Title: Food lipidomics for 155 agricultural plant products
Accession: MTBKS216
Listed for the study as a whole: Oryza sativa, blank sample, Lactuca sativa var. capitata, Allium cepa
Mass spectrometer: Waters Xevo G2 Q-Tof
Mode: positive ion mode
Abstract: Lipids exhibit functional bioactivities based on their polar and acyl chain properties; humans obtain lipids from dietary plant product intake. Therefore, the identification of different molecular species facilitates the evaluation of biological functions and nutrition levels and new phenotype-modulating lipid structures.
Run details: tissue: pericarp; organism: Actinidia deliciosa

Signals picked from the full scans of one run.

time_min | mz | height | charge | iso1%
8.96 | 810.762 | 5.4e2 | - | -
8.96 | 907.780 | 5.3e2 | - | -
8.96 | 1071.992 | 4.4e2 | - | -
8.96 | 864.785 | 4.2e2 | - | -
8.96 | 167.031 | 3.8e2 | - | -
8.96 | 199.166 | 3.7e2 | - | -
8.98 | 944.849 | 1.1e3 | - | -
8.98 | 721.669 | 8.0e2 | - | -
8.98 | 811.800 | 7.6e2 | - | -
8.98 | 943.850 | 6.5e2 | - | -
8.98 | 111.092 | 6.1e2 | - | -
8.98 | 1382.259 | 6.0e2 | - | -
8.98 | 713.559 | 5.5e2 | - | -
8.98 | 693.514 | 2.9e2 | - | -
8.99 | 752.694 | 8.6e2 | - | -
8.99 | 838.786 | 7.0e2 | 1 | 73
8.99 | 1373.167 | 6.7e2 | - | -
8.99 | 945.868 | 6.4e2 | - | -
8.99 | 930.837 | 4.3e2 | - | -
8.99 | 763.681 | 3.3e2 | - | -
9.01 | 783.513 | 6.8e2 | - | -
9.01 | 545.500 | 4.6e2 | - | -
9.03 | 811.776 | 3.5e2 | - | -
9.04 | 748.686 | 4.4e2 | - | -
9.05 | 1381.256 | 6.7e2 | - | -
9.05 | 695.455 | 5.9e2 | - | -
9.05 | 188.955 | 5.0e2 | - | -
9.05 | 864.814 | 4.9e2 | - | -
9.05 | 979.864 | 4.0e2 | - | -
9.08 | 1005.875 | 3.7e2 | - | -
9.08 | 952.858 | 3.1e2 | - | -
9.09 | 1357.247 | 5.8e2 | - | -
9.09 | 865.810 | 3.4e2 | - | -
9.09 | 149.930 | 7.5e2 | - | -
9.09 | 188.962 | 7.3e2 | - | -
9.09 | 866.802 | 3.2e2 | - | -
9.10 | 890.807 | 6.8e2 | - | -
9.10 | 431.352 | 5.5e2 | - | -
9.10 | 872.576 | 5.0e2 | - | -
9.10 | 301.214 | 3.8e2 | - | -
9.10 | 151.119 | 3.3e2 | - | -
9.10 | 419.312 | 3.3e2 | - | -
9.10 | 738.710 | 2.9e2 | - | -
9.10 | 817.711 | 8.8e2 | - | -
9.10 | 715.675 | 6.8e2 | - | -
9.10 | 1005.891 | 4.3e2 | - | -
9.10 | 128.100 | 4.0e2 | - | -
9.10 | 708.641 | 3.2e2 | - | -
9.10 | 929.820 | 6.3e2 | - | -
9.11 | 427.374 | 3.2e2 | - | -
9.11 | 943.844 | 2.9e2 | - | -
9.11 | 114.089 | 7.2e2 | - | -
9.11 | 392.289 | 5.0e2 | - | -
9.11 | 816.710 | 3.2e2 | - | -
9.12 | 149.934 | 7.8e2 | - | -
9.12 | 864.800 | 7.5e2 | - | -
9.12 | 748.694 | 4.3e2 | - | -
9.12 | 410.389 | 9.5e2 | 1 | 40
9.12 | 720.656 | 6.4e2 | - | -
9.12 | 167.037 | 4.0e2 | - | -
9.13 | 904.830 | 5.0e2 | - | -
9.13 | 740.699 | 3.8e2 | - | -
9.13 | 171.151 | 4.6e2 | - | -
9.13 | 299.267 | 4.5e2 | - | -
9.13 | 301.221 | 3.8e2 | - | -
9.13 | 207.162 | 3.0e2 | - | -
9.13 | 660.666 | 3.0e2 | - | -
9.13 | 871.574 | 8.8e2 | - | -
9.13 | 991.870 | 4.8e2 | - | -
9.13 | 156.136 | 4.8e2 | - | -
9.13 | 129.104 | 4.3e2 | - | -
9.14 | 149.023 | 1.0e3 | - | -
9.14 | 170.130 | 8.7e2 | - | -
9.15 | 929.840 | 6.6e2 | - | -
9.15 | 732.661 | 5.8e2 | - | -
9.15 | 183.149 | 5.8e2 | - | -
9.15 | 1021.872 | 4.8e2 | - | -
9.15 | 167.034 | 4.0e2 | - | -
9.16 | 128.107 | 5.9e2 | - | -
9.16 | 411.390 | 4.2e2 | - | -
9.16 | 990.879 | 4.1e2 | - | -
9.16 | 1070.739 | 3.0e2 | - | -
9.17 | 738.733 | 3.2e2 | 1 | 67
9.17 | 1095.952 | 3.0e2 | - | -
9.17 | 149.929 | 6.1e2 | - | -
9.17 | 398.383 | 3.4e2 | - | -
9.17 | 904.820 | 3.0e2 | - | -
9.18 | 902.823 | 8.3e2 | - | -
9.18 | 928.835 | 7.2e2 | - | -
9.18 | 738.701 | 6.7e2 | - | -
9.18 | 681.637 | 5.2e2 | - | -
9.18 | 1022.936 | 3.5e2 | - | -
9.18 | 410.385 | 8.5e2 | - | -
9.18 | 427.370 | 5.0e2 | - | -
9.18 | 411.398 | 4.7e2 | 1 | 36
9.18 | 217.196 | 3.5e2 | - | -
9.19 | 383.367 | 5.7e2 | 1 | 33
9.19 | 190.962 | 4.7e2 | - | -
9.19 | 1048.914 | 3.4e2 | 1 | 105
9.19 | 1250.005 | 3.2e2 | - | -
9.19 | 423.401 | 3.0e2 | - | -
9.19 | 680.633 | 1.0e3 | - | -
9.19 | 188.959 | 7.1e2 | - | -
9.19 | 1036.912 | 3.6e2 | - | -
9.19 | 722.675 | 3.2e2 | - | -
9.19 | 1033.870 | 3.5e2 | - | -
9.20 | 1005.845 | 9.8e2 | - | -
9.20 | 1069.730 | 6.0e2 | - | -
9.20 | 1068.729 | 3.5e2 | - | -
9.20 | 301.209 | 3.0e2 | - | -
9.20 | 170.126 | 1.1e3 | - | -
9.20 | 1035.871 | 5.4e2 | - | -
9.20 | 854.800 | 3.7e2 | - | -
9.21 | 147.931 | 9.7e2 | - | -
9.21 | 1067.708 | 5.7e2 | - | -
9.21 | 981.859 | 5.0e2 | - | -
9.21 | 1045.868 | 4.4e2 | - | -
9.21 | 732.649 | 3.1e2 | - | -
9.21 | 1008.888 | 5.4e2 | - | -
9.21 | 1007.833 | 4.2e2 | - | -
9.21 | 747.600 | 4.2e2 | - | -
9.22 | 1020.921 | 6.3e2 | - | -
9.22 | 1021.883 | 5.8e2 | - | -
9.22 | 114.093 | 4.8e2 | - | -
9.22 | 171.146 | 4.5e2 | - | -
9.22 | 740.692 | 4.0e2 | - | -
9.22 | 1022.903 | 3.5e2 | - | -
9.22 | 142.123 | 3.1e2 | - | -
9.22 | 852.804 | 6.6e2 | - | -
9.22 | 149.925 | 4.3e2 | - | -
9.22 | 930.845 | 2.8e2 | - | -
9.23 | 169.134 | 9.3e2 | - | -
9.23 | 1006.873 | 6.9e2 | - | -
9.23 | 128.106 | 5.7e2 | - | -
9.23 | 981.870 | 3.7e2 | - | -
9.23 | 1020.873 | 9.7e2 | - | -
9.23 | 872.555 | 3.1e2 | - | -
9.23 | 734.657 | 6.2e2 | - | -
9.23 | 183.149 | 4.8e2 | - | -
9.23 | 853.792 | 4.4e2 | - | -
9.23 | 199.170 | 3.1e2 | - | -
9.24 | 871.557 | 8.9e2 | - | -
9.24 | 128.110 | 4.9e2 | - | -
9.25 | 748.613 | 4.0e2 | - | -
9.25 | 854.812 | 4.9e2 | - | -
9.25 | 279.157 | 4.6e2 | - | -
9.25 | 733.663 | 3.4e2 | - | -
9.25 | 738.715 | 3.4e2 | - | -
9.26 | 1033.877 | 9.2e2 | - | -
9.26 | 1083.721 | 3.0e2 | - | -
9.26 | 1368.217 | 3.0e2 | - | -
9.26 | 852.795 | 9.3e2 | - | -
9.26 | 1035.904 | 5.9e2 | - | -
9.26 | 732.663 | 4.4e2 | - | -
9.26 | 919.855 | 3.1e2 | - | -
9.26 | 149.932 | 9.9e2 | - | -
9.26 | 1020.860 | 6.5e2 | - | -
9.26 | 734.689 | 6.3e2 | - | -
9.26 | 740.702 | 6.1e2 | - | -
9.26 | 714.525 | 4.3e2 | - | -
9.26 | 114.094 | 3.2e2 | - | -
9.27 | 188.957 | 6.4e2 | - | -
9.27 | 896.752 | 3.4e2 | - | -
9.27 | 217.199 | 3.2e2 | - | -
9.27 | 979.839 | 8.2e2 | 1 | 80
9.27 | 748.604 | 4.9e2 | - | -
9.27 | 1369.247 | 4.7e2 | - | -
9.27 | 689.615 | 2.9e2 | - | -
9.28 | 125.110 | 5.9e2 | - | -
9.28 | 798.772 | 4.4e2 | - | -
9.28 | 1398.289 | 4.0e2 | - | -
9.28 | 678.622 | 9.3e2 | - | -
9.28 | 167.033 | 4.1e2 | - | -
9.28 | 710.481 | 3.6e2 | - | -
9.29 | 1019.871 | 5.6e2 | - | -
9.29 | 1370.257 | 5.4e2 | - | -
9.29 | 169.129 | 4.6e2 | - | -
9.29 | 690.510 | 2.8e2 | - | -
9.29 | 424.399 | 7.6e2 | - | -
9.29 | 183.151 | 6.6e2 | - | -
9.29 | 707.651 | 5.7e2 | - | -
9.29 | 1369.279 | 5.7e2 | - | -
9.29 | 1035.886 | 5.2e2 | - | -
9.29 | 396.368 | 5.0e2 | - | -
9.30 | 190.959 | 7.5e2 | - | -
9.30 | 798.787 | 5.7e2 | 1 | 51
9.30 | 919.843 | 3.8e2 | - | -
9.30 | 199.165 | 3.3e2 | - | -
9.30 | 978.869 | 6.0e2 | - | -
9.30 | 1361.282 | 3.1e2 | - | -
9.30 | 994.860 | 9.7e2 | - | -
9.30 | 149.021 | 7.7e2 | - | -
9.30 | 170.124 | 7.3e2 | - | -
9.30 | 920.850 | 6.7e2 | 1 | 50
9.30 | 722.696 | 5.4e2 | - | -
9.30 | 853.801 | 3.4e2 | - | -
9.31 | 782.726 | 4.6e2 | - | -
9.31 | 872.553 | 3.3e2 | - | -
9.32 | 188.961 | 6.6e2 | - | -
9.32 | 797.784 | 5.6e2 | - | -
9.32 | 1397.281 | 5.0e2 | - | -
9.32 | 880.839 | 4.8e2 | - | -
9.32 | 171.150 | 4.6e2 | - | -
9.32 | 191.177 | 3.4e2 | - | -
9.32 | 920.865 | 3.3e2 | - | -
9.33 | 1385.314 | 3.1e2 | - | -
9.34 | 1376.224 | 5.4e2 | - | -
9.34 | 822.755 | 3.7e2 | - | -
9.34 | 114.095 | 3.5e2 | - | -
9.34 | 1355.237 | 3.3e2 | - | -
9.36 | 729.695 | 6.8e2 | - | -
9.36 | 785.516 | 4.8e2 | - | -
9.36 | 139.125 | 4.6e2 | - | -
9.36 | 217.194 | 4.2e2 | - | -
9.37 | 722.682 | 8.4e2 | - | -
9.37 | 427.378 | 4.7e2 | - | -
9.37 | 205.191 | 3.1e2 | - | -
9.37 | 285.252 | 3.1e2 | - | -
9.40 | 1331.233 | 7.8e2 | 1 | 39
9.40 | 1385.272 | 6.5e2 | - | -
9.40 | 682.646 | 6.0e2 | 1 | 70
9.40 | 1330.252 | 5.6e2 | - | -
9.40 | 1347.275 | 4.9e2 | - | -
9.40 | 945.870 | 3.7e2 | - | -
9.40 | 709.672 | 3.4e2 | - | -
9.40 | 155.120 | 3.3e2 | - | -
9.40 | 690.503 | 3.2e2 | - | -
9.41 | 1374.291 | 6.2e2 | 1 | 49
9.41 | 723.684 | 5.8e2 | - | -
9.41 | 932.841 | 4.2e2 | - | -
9.41 | 151.119 | 3.6e2 | - | -
9.43 | 783.522 | 5.8e2 | - | -
9.44 | 708.659 | 7.4e2 | - | -
9.44 | 820.787 | 3.3e2 | - | -
9.45 | 722.670 | 5.3e2 | - | -
9.45 | 724.668 | 4.0e2 | - | -
9.47 | 930.850 | 8.2e2 | 1 | 43
9.47 | 894.832 | 2.9e2 | - | -
9.47 | 1048.940 | 8.6e2 | - | -
9.47 | 128.107 | 7.6e2 | - | -
9.47 | 111.088 | 7.5e2 | - | -
9.47 | 1098.759 | 5.2e2 | - | -
9.47 | 1364.217 | 4.4e2 | - | -
9.47 | 1332.243 | 3.2e2 | - | -
9.48 | 190.959 | 5.9e2 | - | -
9.48 | 114.090 | 4.7e2 | - | -
9.48 | 981.858 | 3.4e2 | - | -
9.48 | 1095.753 | 3.2e2 | - | -
9.48 | 1371.255 | 2.9e2 | - | -
9.48 | 1047.916 | 9.7e2 | - | -
9.48 | 709.661 | 6.8e2 | - | -
9.48 | 301.219 | 3.2e2 | - | -
9.48 | 149.025 | 8.6e2 | - | -
9.48 | 1032.901 | 5.0e2 | - | -
9.48 | 1034.923 | 4.2e2 | - | -
9.49 | 736.695 | 7.8e2 | - | -
9.49 | 872.566 | 4.8e2 | - | -
9.49 | 151.124 | 3.8e2 | - | -
9.49 | 944.847 | 3.6e2 | 1 | 62
9.49 | 1365.251 | 3.0e2 | - | -
9.49 | 755.711 | 3.7e2 | - | -
9.49 | 1096.760 | 3.4e2 | - | -
9.50 | 780.720 | 5.3e2 | - | -
9.50 | 930.836 | 4.6e2 | - | -
9.50 | 871.566 | 9.2e2 | - | -
9.50 | 125.105 | 4.5e2 | - | -
9.50 | 839.839 | 4.1e2 | - | -
9.50 | 151.116 | 3.7e2 | - | -
9.50 | 1333.260 | 3.0e2 | - | -
9.50 | 866.812 | 2.9e2 | - | -
9.51 | 147.934 | 8.7e2 | - | -
9.51 | 931.842 | 5.7e2 | 1 | 48
9.51 | 781.730 | 4.3e2 | - | -
9.51 | 892.822 | 3.0e2 | - | -
9.51 | 207.161 | 4.6e2 | - | -
9.51 | 1360.282 | 3.0e2 | - | -
9.52 | 693.625 | 3.4e2 | - | -
9.52 | 139.123 | 5.2e2 | - | -
9.52 | 171.154 | 3.4e2 | - | -
9.52 | 155.121 | 6.8e2 | - | -
9.52 | 545.510 | 5.1e2 | - | -
9.52 | 872.583 | 3.9e2 | - | -
9.52 | 1097.767 | 3.9e2 | - | -
9.53 | 734.693 | 5.8e2 | - | -
9.53 | 158.155 | 3.4e2 | - | -
9.53 | 199.173 | 3.0e2 | - | -
9.53 | 391.278 | 9.8e2 | - | -
9.53 | 190.960 | 4.9e2 | - | -
9.53 | 427.378 | 4.6e2 | - | -
9.53 | 1047.936 | 3.0e2 | - | -
9.54 | 167.035 | 4.0e2 | - | -
9.54 | 693.634 | 3.2e2 | - | -
9.54 | 677.606 | 3.0e2 | - | -
9.54 | 688.484 | 2.9e2 | - | -
9.55 | 111.093 | 8.4e2 | - | -
9.55 | 188.960 | 6.3e2 | - | -
9.55 | 796.737 | 3.8e2 | - | -
9.55 | 546.502 | 3.3e2 | - | -
9.55 | 694.665 | 9.7e2 | - | -
9.55 | 411.383 | 3.0e2 | - | -
9.55 | 708.656 | 3.8e2 | - | -
9.55 | 207.163 | 3.7e2 | - | -
9.56 | 170.129 | 1.1e3 | - | -
9.56 | 128.111 | 6.9e2 | - | -
9.56 | 1332.255 | 4.2e2 | - | -
9.56 | 892.844 | 4.2e2 | - | -
9.56 | 147.930 | 6.6e2 | - | -
9.56 | 908.840 | 5.3e2 | - | -
9.56 | 735.677 | 3.3e2 | - | -
9.57 | 909.858 | 3.1e2 | - | -
9.57 | 859.795 | 2.9e2 | - | -
9.57 | 338.340 | 3.6e2 | - | -
9.58 | 188.959 | 6.8e2 | - | -
9.58 | 392.295 | 2.9e2 | - | -
9.59 | 930.847 | 3.5e2 | - | -
9.59 | 183.148 | 5.3e2 | - | -
9.59 | 866.837 | 3.6e2 | - | -
9.60 | 1199.991 | 3.5e2 | - | -
9.60 | 169.138 | 6.3e2 | - | -
9.60 | 908.847 | 4.1e2 | - | -
9.60 | 171.143 | 4.0e2 | - | -
9.60 | 190.954 | 3.7e2 | - | -
9.61 | 714.510 | 3.0e2 | - | -
9.62 | 1008.897 | 9.1e2 | - | -
9.62 | 190.961 | 6.0e2 | - | -
9.62 | 872.570 | 4.6e2 | - | -
9.62 | 1048.933 | 5.1e2 | - | -
9.62 | 125.109 | 4.7e2 | - | -
9.62 | 768.721 | 4.3e2 | - | -
9.62 | 1365.394 | 3.0e2 | - | -
9.63 | 169.134 | 1.1e3 | - | -
9.63 | 769.718 | 5.7e2 | - | -
9.63 | 1097.807 | 3.1e2 | - | -
9.63 | 128.112 | 3.1e2 | - | -
9.64 | 301.216 | 6.4e2 | - | -
9.64 | 688.500 | 3.4e2 | - | -
9.64 | 1048.911 | 5.8e2 | - | -
9.64 | 198.160 | 4.4e2 | - | -
9.64 | 956.850 | 3.5e2 | - | -
9.64 | 139.128 | 2.9e2 | - | -
9.65 | 871.579 | 7.4e2 | - | -
9.65 | 1008.911 | 4.8e2 | 1 | 56
9.65 | 694.652 | 3.7e2 | - | -
9.65 | 907.833 | 3.6e2 | - | -
9.65 | 167.038 | 3.2e2 | - | -
9.65 | 742.724 | 3.0e2 | - | -
9.66 | 742.695 | 6.0e2 | - | -
9.66 | 1034.913 | 3.0e2 | - | -
9.66 | 882.810 | 9.6e2 | - | -
9.66 | 766.735 | 2.9e2 | - | -
9.67 | 149.932 | 1.0e3 | - | -
9.67 | 1047.922 | 4.1e2 | - | -
9.67 | 392.289 | 4.8e2 | - | -
9.67 | 921.857 | 3.1e2 | - | -
9.68 | 1049.919 | 3.7e2 | - | -
9.68 | 128.105 | 3.7e2 | - | -
9.69 | 882.842 | 5.9e2 | - | -
9.69 | 768.713 | 3.5e2 | - | -
9.69 | 397.382 | 2.9e2 | - | -
9.69 | 167.032 | 2.9e2 | - | -
9.69 | 1062.891 | 7.3e2 | - | -
9.69 | 371.311 | 4.0e2 | - | -
9.69 | 883.830 | 6.4e2 | - | -
9.70 | 151.122 | 3.8e2 | - | -
9.70 | 129.103 | 3.5e2 | - | -
9.71 | 883.841 | 4.6e2 | - | -
9.71 | 882.825 | 9.8e2 | - | -
9.71 | 871.566 | 8.5e2 | - | -
9.72 | 880.828 | 5.2e2 | - | -
9.72 | 825.805 | 8.2e2 | - | -
9.73 | 1136.960 | 3.3e2 | - | -
9.73 | 149.023 | 7.8e2 | - | -
9.73 | 1063.921 | 6.1e2 | - | -
9.73 | 427.373 | 4.4e2 | - | -
9.73 | 1035.899 | 3.3e2 | - | -
9.73 | 128.108 | 5.8e2 | - | -
9.73 | 1025.829 | 3.9e2 | - | -
9.74 | 826.809 | 4.3e2 | - | -
9.74 | 338.342 | 3.0e2 | - | -
9.74 | 748.613 | 2.9e2 | - | -
9.74 | 147.933 | 1.0e3 | - | -
9.74 | 169.133 | 8.9e2 | - | -
9.74 | 872.577 | 5.0e2 | - | -
9.74 | 155.118 | 5.0e2 | - | -
9.74 | 151.125 | 4.5e2 | - | -
9.75 | 118.084 | 4.2e2 | - | -
9.75 | 908.840 | 3.2e2 | - | -
9.75 | 922.877 | 3.9e2 | - | -
9.75 | 881.847 | 3.1e2 | - | -
9.75 | 450.359 | 2.9e2 | - | -
9.76 | 880.814 | 4.5e2 | - | -
9.76 | 883.892 | 3.7e2 | - | -
9.76 | 111.093 | 8.8e2 | - | -
9.76 | 1061.933 | 5.9e2 | - | -
9.77 | 825.794 | 7.5e2 | 1 | 51
9.77 | 427.381 | 6.9e2 | - | -
9.77 | 907.856 | 5.1e2 | - | -
9.77 | 158.154 | 4.9e2 | - | -
9.77 | 171.133 | 4.8e2 | - | -
9.77 | 1111.752 | 3.3e2 | - | -
